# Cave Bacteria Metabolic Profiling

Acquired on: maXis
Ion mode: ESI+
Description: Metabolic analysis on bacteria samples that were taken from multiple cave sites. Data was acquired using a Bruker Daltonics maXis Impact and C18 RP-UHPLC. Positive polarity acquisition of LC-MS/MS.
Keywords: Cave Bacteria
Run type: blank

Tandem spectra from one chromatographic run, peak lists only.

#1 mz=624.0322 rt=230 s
mz  INTENSITY
331.9531  2
393.9680  4
413.9779  3
415.9696  3
455.9849  4
475.9939  4
477.9871  6
540.0046  15
541.0057  2
558.0146  5
622.0292  100
624.0309  3

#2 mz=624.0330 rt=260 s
mz  INTENSITY
393.9679  3
413.9755  2
415.9705  2
455.9861  3
475.9927  4
477.9884  5
540.0054  15
558.0159  5
622.0288  100
624.0347  3

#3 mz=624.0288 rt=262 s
mz  INTENSITY
393.9704  4
413.9738  3
415.9718  2
455.9881  3
475.9915  4
477.9871  6
540.0042  14
541.0079  2
558.0149  5
622.0286  100
624.0324  2

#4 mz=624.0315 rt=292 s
mz  INTENSITY
393.9679  3
415.9712  2
455.9845  2
475.9913  3
477.9889  5
540.0046  12
558.0153  4
622.0284  100
624.0314  2

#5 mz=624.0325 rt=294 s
mz  INTENSITY
393.9691  3
415.9709  2
455.9876  2
475.9930  3
477.9878  5
540.0047  12
558.0136  5
622.0289  100
624.0330  2

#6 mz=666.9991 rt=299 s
mz  INTENSITY
153.0608  10
160.9961  10
227.0014  10
240.8356  10
291.9354  11
455.9700  10
477.9908  11
537.7433  11
539.9922  22
544.9489  10
597.7696  10
602.0406  10
622.0325  100
623.0317  17

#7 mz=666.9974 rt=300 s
mz  INTENSITY
111.1118  9
210.9556  11
246.9237  10
327.1198  11
340.9863  11
366.7642  10
457.0385  13
475.9795  10
540.0078  12
544.1001  10
549.8507  12
622.0245  100
623.0316  29
647.9838  11

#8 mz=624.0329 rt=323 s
mz  INTENSITY
393.9695  4
413.9757  2
455.9850  3
475.9912  4
477.9872  5
540.0044  13
558.0143  5
622.0285  100
624.0328  2

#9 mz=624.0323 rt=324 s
mz  INTENSITY
393.9696  3
413.9756  2
455.9834  2
475.9923  3
477.9868  5
540.0053  11
558.0145  4
622.0286  100
624.0309  2

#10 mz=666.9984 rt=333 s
mz  INTENSITY
116.0753  16
129.1018  11
209.9982  13
244.1570  11
248.0768  11
314.2172  14
328.1272  14
351.9675  12
407.1059  12
457.0938  11
476.0013  14
480.2041  11
622.0295  100
623.0319  17

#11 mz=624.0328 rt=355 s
mz  INTENSITY
393.9701  4
413.9756  2
455.9864  3
475.9937  4
477.9880  5
540.0061  13
558.0150  5
622.0291  100
624.0336  2

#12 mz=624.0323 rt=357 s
mz  INTENSITY
393.9684  3
413.9735  2
455.9858  3
475.9922  4
477.9884  7
540.0049  15
558.0155  5
622.0292  100
624.0333  3

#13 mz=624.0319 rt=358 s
mz  INTENSITY
289.9434  2
331.9532  2
393.9696  4
413.9764  2
415.9716  2
455.9869  3
475.9912  4
477.9876  6
540.0047  15
541.0081  2
558.0151  5
622.0289  100
624.0329  3

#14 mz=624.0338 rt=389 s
mz  INTENSITY
331.9520  2
393.9691  4
413.9761  2
415.9727  3
455.9862  4
475.9921  4
477.9875  5
540.0056  14
558.0164  5
622.0290  100
624.0334  3

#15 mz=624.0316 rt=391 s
mz  INTENSITY
331.9547  2
393.9688  4
413.9772  3
415.9721  2
455.9857  3
475.9916  4
477.9879  7
540.0057  16
541.0086  3
558.0151  5
622.0284  100
624.0312  4

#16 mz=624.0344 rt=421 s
mz  INTENSITY
331.9535  3
393.9690  3
415.9715  3
455.9874  3
475.9929  3
477.9898  6
540.0056  14
541.0083  3
558.0148  5
622.0294  100
624.0327  3

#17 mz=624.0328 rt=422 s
mz  INTENSITY
331.9511  3
393.9697  5
413.9758  3
415.9698  3
455.9840  3
475.9922  4
477.9886  6
540.0057  16
541.0075  2
558.0153  6
622.0292  100
624.0318  4

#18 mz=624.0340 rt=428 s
mz  INTENSITY
331.9543  3
351.9617  3
393.9697  4
413.9777  3
415.9713  3
455.9857  3
475.9898  4
477.9899  6
540.0049  20
541.0054  3
558.0153  5
622.0294  100
624.0310  3

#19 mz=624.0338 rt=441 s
mz  INTENSITY
351.9614  3
353.9556  2
393.9689  5
413.9771  3
415.9701  2
455.9865  4
475.9932  5
477.9897  7
540.0053  17
541.0070  3
558.0149  6
622.0284  100
624.0343  3

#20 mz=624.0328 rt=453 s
mz  INTENSITY
393.9692  5
413.9782  2
455.9842  3
475.9930  5
477.9886  6
540.0045  17
541.0087  3
558.0142  6
622.0289  100
624.0356  3

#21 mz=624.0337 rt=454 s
mz  INTENSITY
331.9541  3
351.9595  2
393.9706  3
413.9734  3
415.9709  2
455.9871  4
475.9935  4
477.9860  8
540.0059  17
541.0062  3
558.0156  5
622.0298  100
624.0334  4

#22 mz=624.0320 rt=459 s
mz  INTENSITY
289.9420  2
331.9537  2
351.9615  2
393.9695  4
413.9748  2
455.9848  5
475.9937  5
477.9887  7
540.0047  19
541.0037  2
558.0165  7
622.0284  100
624.0333  3

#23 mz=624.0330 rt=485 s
mz  INTENSITY
393.9697  4
413.9749  2
455.9869  3
475.9921  3
477.9886  6
540.0046  13
558.0135  5
622.0288  100
624.0338  3

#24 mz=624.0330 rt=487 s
mz  INTENSITY
331.9517  2
393.9698  4
415.9713  2
455.9858  4
475.9946  3
477.9871  5
540.0049  12
558.0148  5
622.0290  100
624.0295  3

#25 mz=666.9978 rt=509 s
mz  INTENSITY
266.9345  12
284.8704  11
313.2350  11
321.0509  11
360.0611  11
437.2094  13
473.7749  11
491.8167  16
540.0159  12
541.0179  11
558.0208  13
602.0351  11
622.0239  100
623.0150  13

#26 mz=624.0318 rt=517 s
mz  INTENSITY
331.9528  2
393.9695  4
415.9700  2
455.9840  3
475.9917  3
477.9881  6
540.0043  13
558.0148  6
622.0284  100
624.0306  3

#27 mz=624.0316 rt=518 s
mz  INTENSITY
331.9537  2
393.9698  4
413.9750  2
415.9708  2
455.9860  3
475.9915  3
477.9872  6
540.0046  12
558.0153  5
622.0286  100
624.0308  3

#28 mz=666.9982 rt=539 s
mz  INTENSITY
129.0996  15
235.0652  12
292.1836  12
309.9649  11
325.1563  11
351.2187  13
384.0013  11
457.9783  11
477.9817  11
520.4747  11
540.0037  22
622.0257  100
623.0270  27
633.9088  11

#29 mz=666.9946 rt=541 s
mz  INTENSITY
152.0813  11
220.9213  11
282.0893  12
368.1246  10
379.9222  12
413.9810  16
454.6917  11
498.8108  10
522.7764  12
540.0158  33
596.3662  11
602.0197  15
622.0258  100
623.0253  17

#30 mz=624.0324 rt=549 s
mz  INTENSITY
393.9698  3
413.9734  2
455.9863  3
475.9925  3
477.9874  5
540.0049  12
558.0146  4
622.0287  100
624.0321  2

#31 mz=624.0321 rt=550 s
mz  INTENSITY
393.9704  3
413.9753  3
415.9713  2
455.9857  3
475.9914  3
477.9874  5
540.0041  13
558.0146  4
622.0289  100
624.0314  3

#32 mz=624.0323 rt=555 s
mz  INTENSITY
331.9534  2
393.9685  4
413.9747  2
455.9868  3
475.9915  4
477.9874  5
540.0049  13
558.0147  4
622.0284  100
624.0330  2

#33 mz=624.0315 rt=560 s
mz  INTENSITY
331.9522  2
393.9692  4
413.9741  2
415.9704  2
455.9860  3
475.9924  3
477.9874  6
540.0042  13
541.0074  2
558.0154  5
622.0279  100
624.0339  3

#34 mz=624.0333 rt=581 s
mz  INTENSITY
393.9689  4
413.9770  2
415.9710  3
455.9867  3
475.9919  4
477.9876  5
540.0055  14
541.0071  2
558.0160  4
622.0292  100
624.0309  3

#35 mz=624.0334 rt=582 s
mz  INTENSITY
331.9525  3
393.9705  4
413.9765  2
415.9704  3
455.9856  4
475.9926  4
477.9869  6
540.0053  13
541.0072  2
558.0139  5
622.0288  100
624.0311  3

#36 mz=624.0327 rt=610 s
mz  INTENSITY
331.9526  3
393.9698  4
413.9763  3
415.9719  2
455.9879  4
475.9921  4
477.9872  6
540.0058  15
541.0072  2
558.0142  6
622.0286  100
624.0298  3

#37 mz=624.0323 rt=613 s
mz  INTENSITY
331.9537  2
393.9677  4
413.9755  2
415.9724  4
455.9856  2
475.9922  4
477.9883  7
540.0056  13
541.0065  2
558.0161  5
622.0287  100
624.0317  3

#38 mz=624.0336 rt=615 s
mz  INTENSITY
289.9435  2
393.9711  5
413.9756  2
415.9744  3
455.9851  3
475.9937  4
477.9875  7
540.0047  16
541.0056  3
558.0151  4
622.0287  100
624.0298  3

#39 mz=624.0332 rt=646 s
mz  INTENSITY
331.9510  2
393.9697  4
415.9732  3
455.9852  3
475.9933  3
477.9879  6
540.0046  14
558.0163  5
622.0285  100
624.0319  3

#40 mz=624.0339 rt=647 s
mz  INTENSITY
393.9685  4
413.9767  2
455.9873  4
475.9928  3
477.9880  5
540.0047  14
558.0156  4
622.0287  100
624.0341  3

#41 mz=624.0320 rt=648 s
mz  INTENSITY
331.9530  3
351.9595  2
393.9680  5
413.9749  3
415.9723  3
455.9852  3
475.9934  5
477.9884  7
540.0046  15
541.0071  2
558.0150  5
622.0290  100
624.0329  3

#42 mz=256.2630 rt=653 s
mz  INTENSITY
102.0899  9
115.0476  10
115.9662  10
116.0626  14
121.0992  10
130.1226  11
133.0961  10
137.0976  10
144.1426  12
173.1340  13
195.1077  10
254.1531  10
254.1895  12
256.2637  100

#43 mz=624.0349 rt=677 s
mz  INTENSITY
290.9256  2
331.9563  4
353.9519  2
393.9708  4
413.9779  4
415.9710  3
455.9877  3
475.9934  4
477.9892  7
540.0059  16
558.0161  5
622.0297  100
624.0316  4

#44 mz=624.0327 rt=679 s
mz  INTENSITY
331.9510  2
351.9577  3
393.9683  4
415.9719  3
455.9898  4
475.9927  5
477.9911  7
540.0056  14
541.0046  3
558.0135  6
622.0289  100
624.0341  4

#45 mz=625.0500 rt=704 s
mz  INTENSITY
291.9404  3
331.9531  4
393.9679  5
413.9746  4
415.9715  3
455.9876  4
475.9906  5
477.9886  6
540.0070  20
541.0092  5
558.0128  5
622.0294  100
622.1190  3
623.0309  40

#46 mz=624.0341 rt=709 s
mz  INTENSITY
351.9565  2
393.9702  4
413.9772  3
415.9694  3
455.9852  4
475.9915  5
477.9892  8
540.0060  16
541.0053  2
558.0157  5
622.0293  100
624.0342  3

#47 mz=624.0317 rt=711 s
mz  INTENSITY
331.9532  2
393.9700  4
413.9761  2
415.9709  3
455.9851  4
475.9962  3
477.9888  6
540.0054  16
541.0119  3
558.0170  5
622.0298  100
624.0345  3

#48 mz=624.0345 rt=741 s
mz  INTENSITY
393.9699  3
413.9767  2
415.9714  2
455.9862  3
475.9912  3
477.9886  6
540.0043  14
558.0162  4
622.0290  100
624.0328  3

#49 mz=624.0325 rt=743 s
mz  INTENSITY
331.9510  2
351.9562  2
393.9684  5
413.9757  2
415.9714  2
455.9863  3
475.9920  4
477.9874  6
540.0042  13
558.0137  5
622.0290  100
624.0353  3

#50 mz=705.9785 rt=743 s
mz  INTENSITY
366.0110  11
423.0491  13
435.3327  13
439.2358  14
463.8631  11
471.2084  11
517.9292  11
583.9033  14
600.8550  12
622.0278  21
644.0075  100
645.0187  16
685.9758  14
705.9786  17

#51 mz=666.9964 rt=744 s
mz  INTENSITY
133.0616  10
227.1183  10
259.9049  10
265.1028  10
302.1407  11
306.8893  11
339.1967  10
415.9789  12
420.3509  10
454.7637  13
540.0097  11
612.8517  10
622.0231  100
623.0215  20

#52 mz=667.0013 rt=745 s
mz  INTENSITY
101.9914  18
110.0738  19
233.1218  15
438.2407  13
455.9174  13
468.3304  14
477.9898  14
502.8944  13
532.8136  14
541.0066  18
602.0176  24
622.0269  100
623.0317  26
623.1458  15

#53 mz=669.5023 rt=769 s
mz  INTENSITY
139.0829  12
165.0364  13
168.0634  12
215.1509  13
320.0472  12
413.9818  25
416.8046  12
485.8790  12
524.6002  14
540.0040  25
603.1910  12
622.0262  100
623.0228  27
624.0422  16

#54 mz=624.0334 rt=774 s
mz  INTENSITY
331.9521  2
393.9683  4
413.9754  2
415.9706  2
455.9876  3
475.9909  3
477.9887  5
540.0046  14
558.0143  4
622.0284  100
624.0336  2

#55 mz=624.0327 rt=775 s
mz  INTENSITY
331.9530  2
393.9687  4
413.9740  2
415.9708  3
455.9852  3
475.9921  3
477.9878  5
540.0038  12
558.0146  4
622.0289  100
624.0324  3

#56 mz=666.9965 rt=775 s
mz  INTENSITY
333.9388  10
342.2206  10
361.8736  10
375.2099  11
385.0691  10
415.9813  16
539.9985  47
573.6693  14
582.0110  13
602.0201  11
603.0314  12
622.0272  100
622.1236  9
623.0242  16

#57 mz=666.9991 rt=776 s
mz  INTENSITY
299.7544  9
317.0034  9
330.8115  8
341.7868  8
342.2463  8
474.7790  8
475.3075  8
477.9933  19
479.9993  8
487.0934  10
602.0272  13
622.0263  100
623.0294  24
646.9721  8

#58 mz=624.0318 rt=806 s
mz  INTENSITY
393.9694  3
415.9713  2
455.9865  2
475.9916  3
477.9877  5
540.0053  12
558.0149  4
622.0287  100
624.0328  2

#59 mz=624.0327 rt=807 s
mz  INTENSITY
331.9519  2
393.9683  4
413.9740  2
415.9713  2
455.9843  3
475.9935  3
477.9879  6
540.0046  14
558.0148  5
622.0286  100
624.0311  2

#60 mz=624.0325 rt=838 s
mz  INTENSITY
393.9695  3
415.9716  2
455.9856  3
475.9918  3
477.9882  5
540.0052  13
541.0092  2
558.0180  5
622.0294  100
624.0330  3

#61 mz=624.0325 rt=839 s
mz  INTENSITY
331.9525  2
393.9690  3
413.9768  3
415.9725  2
455.9858  3
475.9919  4
477.9879  5
540.0049  15
558.0151  4
622.0288  100
624.0316  3

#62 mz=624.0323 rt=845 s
mz  INTENSITY
331.9539  3
351.9592  2
393.9705  5
413.9756  3
415.9718  3
455.9871  4
475.9919  5
477.9889  6
540.0043  17
541.0048  2
558.0156  6
622.0286  100
624.0316  3

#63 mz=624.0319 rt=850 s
mz  INTENSITY
289.9418  2
331.9531  2
393.9691  5
413.9774  3
415.9730  3
455.9846  3
475.9923  4
477.9878  8
540.0046  17
558.0148  5
622.0287  100
624.0317  2

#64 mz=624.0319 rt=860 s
mz  INTENSITY
331.9521  2
393.9697  4
413.9745  3
415.9719  3
455.9857  3
475.9923  3
477.9877  7
540.0057  14
558.0156  6
622.0291  100
624.0338  3

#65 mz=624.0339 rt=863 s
mz  INTENSITY
331.9527  3
351.9586  2
393.9702  5
413.9767  4
415.9708  2
455.9855  5
475.9932  4
477.9886  8
540.0062  18
541.0139  3
558.0157  6
622.0292  100
624.0334  4

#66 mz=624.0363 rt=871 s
mz  INTENSITY
331.9513  2
393.9704  4
413.9757  3
415.9725  2
455.9839  3
475.9929  4
477.9884  6
540.0046  14
541.0056  3
558.0164  5
622.0300  100
624.0345  3

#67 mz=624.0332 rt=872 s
mz  INTENSITY
331.9538  3
393.9703  5
413.9757  2
415.9719  3
455.9836  4
475.9915  3
477.9883  9
540.0041  15
558.0142  5
622.0278  100
624.0344  4

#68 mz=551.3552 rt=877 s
mz  INTENSITY
112.0442  7
128.0741  7
140.0741  7
147.0061  9
199.0915  6
323.2591  7
324.2581  9
327.2235  14
349.9569  6
413.9732  6
475.0134  6
505.2869  7
549.3129  6
551.3589  100

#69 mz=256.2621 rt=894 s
mz  INTENSITY
71.9450  13
84.1036  11
93.0659  10
102.0889  19
107.0862  11
130.1157  11
134.1046  11
146.1012  10
167.0703  12
171.1216  13
175.0826  11
199.1052  12
213.0424  13
256.2619  100

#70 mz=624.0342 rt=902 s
mz  INTENSITY
331.9547  2
351.9595  2
393.9698  3
413.9783  3
415.9701  4
455.9897  6
475.9924  4
477.9893  7
540.0031  16
541.0045  2
558.0129  6
622.0284  100
624.0302  3

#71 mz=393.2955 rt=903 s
mz  INTENSITY
134.0952  15
149.0233  100
150.0258  10
157.0060  9
161.0139  7
167.0369  9
174.9884  7
184.8765  7
242.8729  7
281.1619  8
327.1615  7
334.1316  7
391.3132  11
391.3867  8

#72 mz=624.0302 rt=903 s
mz  INTENSITY
289.9412  2
331.9559  3
351.9631  2
393.9700  4
413.9745  3
455.9866  5
475.9937  4
477.9869  8
540.0048  16
541.0089  2
558.0126  6
622.0276  100
624.0341  3

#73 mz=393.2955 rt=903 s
mz  INTENSITY
121.0226  9
128.9687  9
134.1024  9
149.0229  100
150.0260  16
172.1232  9
184.9962  9
197.1384  9
256.1183  8
269.2161  8
327.2279  9
353.1695  8
391.0723  8
393.2964  15

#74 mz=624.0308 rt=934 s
mz  INTENSITY
331.9551  3
393.9704  4
413.9760  3
415.9715  2
455.9859  5
475.9936  4
477.9865  6
540.0062  16
541.0079  3
558.0154  5
622.0292  100
624.0297  3

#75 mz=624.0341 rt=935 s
mz  INTENSITY
393.9695  5
413.9747  3
415.9727  2
455.9881  4
475.9911  4
477.9893  7
540.0054  16
541.0084  2
558.0147  8
622.0292  100
624.0334  3

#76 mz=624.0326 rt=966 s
mz  INTENSITY
331.9536  2
393.9698  3
413.9781  2
415.9709  2
455.9857  3
475.9925  3
477.9892  6
540.0045  13
558.0142  6
622.0291  100
624.0325  2

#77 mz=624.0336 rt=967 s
mz  INTENSITY
331.9533  2
393.9678  4
413.9760  2
415.9709  3
455.9868  3
475.9926  3
477.9876  6
540.0046  13
541.0051  2
558.0154  5
622.0290  100
624.0333  3

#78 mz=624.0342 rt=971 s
mz  INTENSITY
331.9527  3
393.9691  4
413.9773  2
415.9710  3
455.9855  3
475.9920  4
477.9869  7
540.0045  14
541.0076  2
558.0164  5
622.0289  100
624.0316  3

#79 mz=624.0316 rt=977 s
mz  INTENSITY
331.9527  2
393.9696  4
413.9744  2
415.9715  2
455.9861  3
475.9908  3
477.9885  6
540.0040  13
541.0086  2
558.0154  5
622.0287  100
624.0322  3

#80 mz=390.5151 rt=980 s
mz  INTENSITY
115.9647  71
194.8582  59
212.8743  71
229.9277  65
243.9581  57
253.0733  64
285.1713  76
289.9744  56
311.0504  66
318.9990  71
327.1616  61
329.0790  95
355.9488  100
373.9583  77

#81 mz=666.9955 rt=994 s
mz  INTENSITY
197.0182  11
323.2186  11
356.0926  11
440.2276  11
451.8349  13
463.4648  11
483.0176  11
492.4425  14
517.1556  11
540.0005  14
550.3867  13
602.0248  11
622.0305  100
623.0256  14

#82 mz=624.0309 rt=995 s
mz  INTENSITY
331.9519  2
393.9706  4
413.9740  2
415.9717  2
455.9851  3
475.9923  3
477.9871  6
540.0061  14
541.0087  2
558.0147  4
622.0290  100
624.0333  2

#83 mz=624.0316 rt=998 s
mz  INTENSITY
331.9524  2
393.9688  3
413.9760  2
455.9878  4
475.9907  4
477.9875  5
540.0045  13
558.0167  5
622.0290  100
624.0311  2

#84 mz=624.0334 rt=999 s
mz  INTENSITY
393.9701  4
413.9759  2
455.9855  2
475.9919  3
477.9879  6
540.0045  12
558.0148  4
622.0290  100
624.0322  2

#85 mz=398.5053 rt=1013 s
mz  INTENSITY
113.9641  23
115.9593  100
116.9622  22
133.9689  29
229.9214  18
245.9386  16
246.9139  15
254.9248  15
265.9481  15
311.9442  19
316.9849  14
373.9630  20
393.9687  17
395.9590  20

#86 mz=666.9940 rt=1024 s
mz  INTENSITY
243.0493  9
275.3394  10
341.0523  10
393.2921  10
414.9477  9
455.9852  15
475.1775  9
516.7715  10
540.0062  14
558.0001  9
602.7272  9
622.0264  100
623.0333  20
623.1792  9

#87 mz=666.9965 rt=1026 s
mz  INTENSITY
156.9834  10
213.1467  10
316.1227  9
336.9439  9
382.2502  10
455.9895  9
506.7573  11
507.2228  10
540.0059  18
558.0201  15
602.0106  10
622.0229  100
623.0288  11
624.0421  15

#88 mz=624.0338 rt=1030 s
mz  INTENSITY
393.9712  3
413.9755  2
415.9713  2
455.9856  3
475.9937  3
477.9877  5
540.0053  12
558.0141  4
622.0294  100
624.0320  2

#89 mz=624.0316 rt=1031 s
mz  INTENSITY
393.9696  4
413.9751  2
415.9696  2
455.9859  3
475.9927  3
477.9869  5
540.0047  13
558.0139  6
622.0283  100
624.0332  3

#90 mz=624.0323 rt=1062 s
mz  INTENSITY
331.9516  2
393.9709  3
413.9747  2
415.9720  2
455.9857  3
475.9933  3
477.9875  6
540.0040  15
558.0145  5
622.0287  100
624.0317  2

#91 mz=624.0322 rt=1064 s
mz  INTENSITY
393.9692  4
413.9748  2
415.9714  2
455.9864  3
475.9926  3
477.9882  6
540.0045  15
558.0149  5
622.0288  100
624.0311  4
